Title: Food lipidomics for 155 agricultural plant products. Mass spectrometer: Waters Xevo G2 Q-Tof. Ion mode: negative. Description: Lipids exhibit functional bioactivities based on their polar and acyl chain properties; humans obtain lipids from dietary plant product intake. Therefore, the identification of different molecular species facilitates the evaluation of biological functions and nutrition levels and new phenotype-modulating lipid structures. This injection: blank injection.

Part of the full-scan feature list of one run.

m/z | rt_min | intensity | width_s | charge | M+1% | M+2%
124.050 | 8.61 | 3.0e2 | 2 | - | - | -
257.826 | 8.61 | 2.6e2 | 2 | - | - | -
160.843 | 8.61 | 2.1e2 | 3 | - | - | -
320.721 | 8.61 | 3.7e2 | 2 | - | - | -
122.037 | 8.61 | 1.6e2 | 2 | - | - | -
199.805 | 8.62 | 2.8e2 | 1 | - | - | -
693.452 | 8.62 | 1.3e2 | 4 | - | - | -
157.932 | 8.62 | 1.6e2 | 2 | - | - | -
182.973 | 8.62 | 1.3e2 | 1 | - | - | -
124.055 | 8.63 | 2.6e2 | 2 | - | - | -
263.890 | 8.64 | 2.8e2 | 2 | - | - | -
142.883 | 8.65 | 3.8e2 | 5 | - | - | -
123.054 | 8.65 | 2.3e2 | 2 | - | - | -
485.284 | 8.65 | 2.0e2 | 1 | - | - | -
691.420 | 8.65 | 1.3e2 | 2 | - | - | -
430.621 | 8.65 | 1.4e2 | 3 | - | - | -
139.006 | 8.66 | 2.4e2 | 2 | - | - | -
226.896 | 8.66 | 2.1e2 | 3 | - | - | -
150.065 | 8.66 | 1.3e2 | 2 | - | - | -
670.455 | 8.66 | 1.3e2 | 1 | - | - | -
144.883 | 8.66 | 3.9e2 | 2 | - | - | -
169.874 | 8.66 | 2.6e2 | 2 | - | - | -
222.792 | 8.66 | 1.3e2 | 4 | - | - | -
146.964 | 8.66 | 2.6e2 | 5 | - | - | -
106.039 | 8.66 | 2.3e2 | 1 | - | - | -
221.844 | 8.67 | 3.8e2 | 3 | - | - | -
182.837 | 8.67 | 2.6e2 | 2 | - | - | -
324.713 | 8.67 | 2.6e2 | 2 | - | - | -
697.479 | 8.68 | 1.2e2 | 4 | - | - | -
174.957 | 8.68 | 1.7e2 | 1 | - | - | -
142.887 | 8.69 | 1.9e2 | 2 | - | - | -
106.036 | 8.69 | 1.8e2 | 1 | - | - | -
123.019 | 8.69 | 1.8e2 | 1 | - | - | -
137.035 | 8.69 | 3.5e2 | 3 | - | - | -
221.839 | 8.69 | 3.4e2 | 2 | - | - | -
672.470 | 8.70 | 2.2e2 | 2 | - | - | -
257.825 | 8.70 | 1.7e2 | 2 | - | - | -
137.025 | 8.70 | 1.2e2 | 2 | - | - | -
195.808 | 8.70 | 4.8e2 | 2 | - | - | -
693.437 | 8.70 | 2.0e2 | 2 | - | - | -
